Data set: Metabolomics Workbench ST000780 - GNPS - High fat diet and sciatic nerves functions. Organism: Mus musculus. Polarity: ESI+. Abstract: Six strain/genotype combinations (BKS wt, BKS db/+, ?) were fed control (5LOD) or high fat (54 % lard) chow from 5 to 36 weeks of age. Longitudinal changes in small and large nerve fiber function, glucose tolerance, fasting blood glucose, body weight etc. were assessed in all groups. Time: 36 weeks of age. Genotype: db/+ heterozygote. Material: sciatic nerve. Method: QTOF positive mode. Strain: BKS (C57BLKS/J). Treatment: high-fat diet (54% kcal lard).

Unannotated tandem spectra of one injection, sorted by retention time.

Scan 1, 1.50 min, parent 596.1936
579.166;100%
523.103;43%
596.192;26%
415.143;6%
493.096;6%
117.010;5%
467.043;3%
359.079;3%
377.085;3%
577.288;2%

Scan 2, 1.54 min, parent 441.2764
59.062;100%
315.180;81%
89.060;48%
147.080;41%
121.062;29%
59.072;29%
383.314;27%
381.159;27%
165.092;18%
315.162;12%
291.230;12%
71.088;12%
247.215;11%

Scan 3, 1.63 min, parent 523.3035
184.073;100%
523.304;45%
185.076;28%
505.341;6%
125.000;4%
505.367;3%
195.037;3%
86.098;3%

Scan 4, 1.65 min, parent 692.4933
692.492;100%
675.468;13%
498.348;13%
518.322;11%
577.515;6%
480.340;4%
528.328;3%
632.274;3%
305.246;2%
177.114;2%
459.243;2%
133.084;2%
632.307;2%
497.347;2%
496.340;2%
261.221;2%
397.299;1%
184.076;1%
349.285;1%
497.338;1%
690.276;1%
675.513;1%
534.299;1%
186.080;1%
497.357;1%
400.339;1%
305.262;1%
165.092;1%
265.161;1%
529.166;1%
633.330;1%
293.167;1%
185.073;1%
497.308;1%
221.142;1%
89.059;1%

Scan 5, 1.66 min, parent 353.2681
293.179;100%
232.983;16%
293.008;12%
311.188;11%
195.040;8%
148.891;6%
311.014;3%
312.194;3%
59.066;2%
250.992;2%

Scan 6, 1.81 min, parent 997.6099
518.322;100%
997.625;76%
544.337;38%
518.266;22%
936.501;15%
459.247;10%
893.454;9%
522.357;7%
875.442;7%
954.529;5%
496.340;5%
485.255;4%
339.292;3%
475.212;3%
457.212;2%

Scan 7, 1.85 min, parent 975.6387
496.339;100%
975.643;40%
522.355;24%
184.074;4%
478.327;3%

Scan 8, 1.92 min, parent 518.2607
518.262;100%
459.249;74%
457.203;26%
475.219;14%
104.108;8%
313.276;5%
146.983;4%
321.213;2%
516.658;2%
415.221;2%

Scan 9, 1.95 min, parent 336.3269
151.097;100%
336.324;80%
319.291;68%
89.061;27%
301.289;13%
133.087;8%
81.072;5%
95.087;5%
237.085;3%
195.032;3%
105.070;3%
69.072;3%
139.115;3%
55.057;3%
119.084;3%
71.089;3%
57.073;3%
135.118;3%
133.103;2%
245.221;2%
109.105;2%
235.247;2%
149.134;2%
107.069;2%
189.165;2%

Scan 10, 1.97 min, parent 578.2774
457.203;100%
518.255;73%
475.208;5%
298.275;4%
475.226;4%
279.096;3%
192.954;3%
321.202;2%

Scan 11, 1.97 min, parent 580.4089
522.353;100%
580.409;13%
184.073;13%
457.200;7%
504.346;6%
518.257;6%
481.315;5%
520.252;3%
300.291;3%

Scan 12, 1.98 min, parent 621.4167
522.354;100%
621.421;89%
427.362;78%
426.359;21%
504.348;7%
341.188;6%
184.072;5%
319.196;3%
481.310;3%

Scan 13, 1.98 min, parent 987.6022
987.599;100%
480.306;43%
367.284;27%
508.304;22%
707.249;12%
339.289;9%
462.295;8%
427.010;5%
419.256;1%
984.442;1%

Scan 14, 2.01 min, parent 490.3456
490.340;100%
59.062;35%
100.114;22%
313.276;11%
455.326;9%
430.277;6%
327.288;6%
195.037;5%
370.216;4%
196.040;3%
361.214;3%
237.083;2%
300.292;1%
89.064;1%

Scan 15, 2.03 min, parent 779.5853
480.309;100%
339.293;30%
480.346;21%
426.361;17%
462.294;15%
419.266;4%
502.290;3%
265.253;3%
282.276;2%
717.442;2%

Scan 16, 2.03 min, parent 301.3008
283.283;100%
253.272;11%
265.271;10%
180.980;2%

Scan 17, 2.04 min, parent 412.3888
412.389;100%
59.063;84%
100.112;20%
217.018;7%
293.001;6%
232.981;6%
336.329;5%
395.273;4%
218.019;4%
324.324;4%
228.192;3%
335.297;3%
354.334;2%
83.088;2%
193.159;2%

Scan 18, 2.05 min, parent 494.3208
195.036;100%
494.323;16%
116.969;13%
282.280;7%
134.978;2%
300.290;2%

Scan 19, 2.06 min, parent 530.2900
389.306;100%
512.311;45%
487.258;21%
469.273;13%
358.310;12%
315.269;11%
441.242;6%
120.963;6%
184.076;4%
164.007;4%
131.084;4%
389.258;3%
217.188;3%
195.041;3%
528.635;3%
336.229;3%
216.064;3%
487.293;3%
367.286;2%
297.257;2%
119.088;2%
91.054;2%
81.074;2%

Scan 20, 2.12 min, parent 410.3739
410.375;100%
59.063;45%
149.024;18%
393.226;7%
261.149;3%
167.034;2%
393.332;2%
335.297;2%
279.157;2%
113.140;2%
393.261;2%
375.265;1%

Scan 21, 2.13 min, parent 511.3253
184.073;100%
493.347;45%
185.077;30%
104.108;23%
125.000;7%
105.111;6%
328.294;6%
86.097;4%
509.733;3%
258.109;3%
434.270;2%

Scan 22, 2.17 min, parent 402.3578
402.354;100%
283.263;87%

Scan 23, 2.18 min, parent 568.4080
510.355;100%
568.404;14%
184.072;12%
374.303;10%
492.343;8%
508.265;3%
59.062;3%
104.106;3%

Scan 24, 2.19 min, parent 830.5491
830.551;100%
282.280;44%
300.289;25%
531.266;4%
532.333;3%
531.291;3%
827.913;3%
548.297;2%
252.267;2%
411.183;1%
770.505;1%
264.273;1%
263.134;1%

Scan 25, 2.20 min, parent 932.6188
402.359;100%
932.621;30%
283.264;11%
554.258;11%
553.257;9%
400.341;9%
401.347;8%
464.306;5%
465.309;4%
469.314;2%

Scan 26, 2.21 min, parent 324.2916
324.288;100%
307.193;12%
307.256;7%
101.064;6%
113.061;4%
149.029;3%
62.061;3%

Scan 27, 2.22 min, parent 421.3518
239.152;100%
386.262;57%
326.038;52%
155.010;45%
257.007;41%
195.038;22%
224.154;19%
89.058;18%
190.171;18%
119.089;18%
70.071;16%
173.022;13%
142.964;12%
313.006;11%
256.965;10%
240.984;10%
173.131;8%
145.109;8%
313.996;6%
267.968;5%
201.126;5%
133.084;4%
133.098;4%
117.073;3%
79.060;3%

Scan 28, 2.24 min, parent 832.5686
832.570;100%
302.304;53%
284.294;12%
531.275;6%
554.263;2%
119.086;1%
397.196;1%
282.279;1%
464.313;1%
553.265;1%

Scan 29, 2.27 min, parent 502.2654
502.267;100%
441.211;24%
459.230;6%
443.252;4%
500.682;3%
459.264;3%
441.987;2%
161.964;2%
305.215;1%
485.354;1%
86.099;1%

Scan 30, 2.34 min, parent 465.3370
293.303;100%
447.306;60%
311.314;59%
292.300;15%
391.282;14%
310.310;9%
155.011;3%
463.829;3%
173.020;3%
390.276;3%

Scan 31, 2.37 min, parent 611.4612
295.193;100%
551.435;75%
611.453;47%
491.221;26%
281.183;16%
313.200;16%
551.208;15%
195.035;15%
355.066;15%
483.288;14%
312.259;14%
356.070;11%
524.355;10%
417.174;10%
311.257;10%
551.234;10%
355.231;9%
489.226;8%
184.077;8%
411.172;7%
267.004;7%
232.986;6%
355.266;5%
553.254;5%
549.273;5%
524.386;5%
481.249;4%
473.328;4%
578.120;4%
569.458;4%
355.208;4%
356.059;3%
356.085;3%
417.220;3%
217.014;3%
491.265;3%

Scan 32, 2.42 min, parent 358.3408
341.094;100%
59.063;50%
358.341;26%
256.965;16%
229.041;6%
152.062;5%
196.917;3%
165.073;3%
265.064;3%
247.051;2%
251.048;2%

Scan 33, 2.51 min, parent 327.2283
327.227;100%
215.024;3%
153.074;3%
310.285;2%
233.037;1%
309.296;1%
152.069;1%
242.187;1%
310.212;1%
62.063;1%
119.085;1%
59.062;1%
229.100;1%
152.061;1%
98.987;1%
79.066;1%
219.106;1%
175.035;1%

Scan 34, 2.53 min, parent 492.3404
492.344;100%
475.294;14%
363.174;11%
419.233;6%
307.108;6%
433.273;4%
251.044;4%
86.098;2%
124.999;2%
297.278;2%
433.257;2%
411.092;1%
163.017;1%
166.065;1%
436.238;1%
383.027;1%
57.077;1%
320.324;1%
100.114;1%
446.329;1%

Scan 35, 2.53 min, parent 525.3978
184.074;100%
507.363;51%
185.077;26%
104.108;22%
125.001;7%
342.308;6%
105.111;6%
523.691;5%
86.098;4%
448.291;3%
258.111;3%
166.063;2%

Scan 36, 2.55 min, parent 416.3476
297.281;100%
59.062;94%
283.264;17%
399.253;16%
297.303;10%
357.295;7%
299.164;7%
119.086;6%
381.301;6%
399.209;4%
399.272;4%
399.322;4%
398.389;4%
255.199;3%
57.074;3%
58.887;2%

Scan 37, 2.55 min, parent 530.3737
530.376;100%
471.304;43%
184.074;6%
427.275;6%
161.018;5%
389.321;4%
104.110;4%
471.333;3%
347.311;3%
487.296;3%
341.305;2%
285.293;2%
336.230;2%
279.944;1%
265.973;1%
506.352;1%
389.287;1%
164.002;1%
195.036;1%

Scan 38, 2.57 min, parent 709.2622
427.013;100%
709.269;85%
445.029;11%
543.351;6%
232.983;5%
324.909;5%
700.924;3%
427.289;2%
377.244;2%
445.001;2%

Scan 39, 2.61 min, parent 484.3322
484.329;100%
343.311;44%
466.317;19%
341.304;13%
342.307;10%
423.281;5%
310.306;2%
312.318;2%
466.359;2%
287.283;1%
482.766;1%
426.351;1%
424.304;1%
364.272;1%

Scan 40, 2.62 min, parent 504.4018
461.262;100%
504.403;74%
443.254;18%
341.304;16%
381.296;3%
195.002;3%
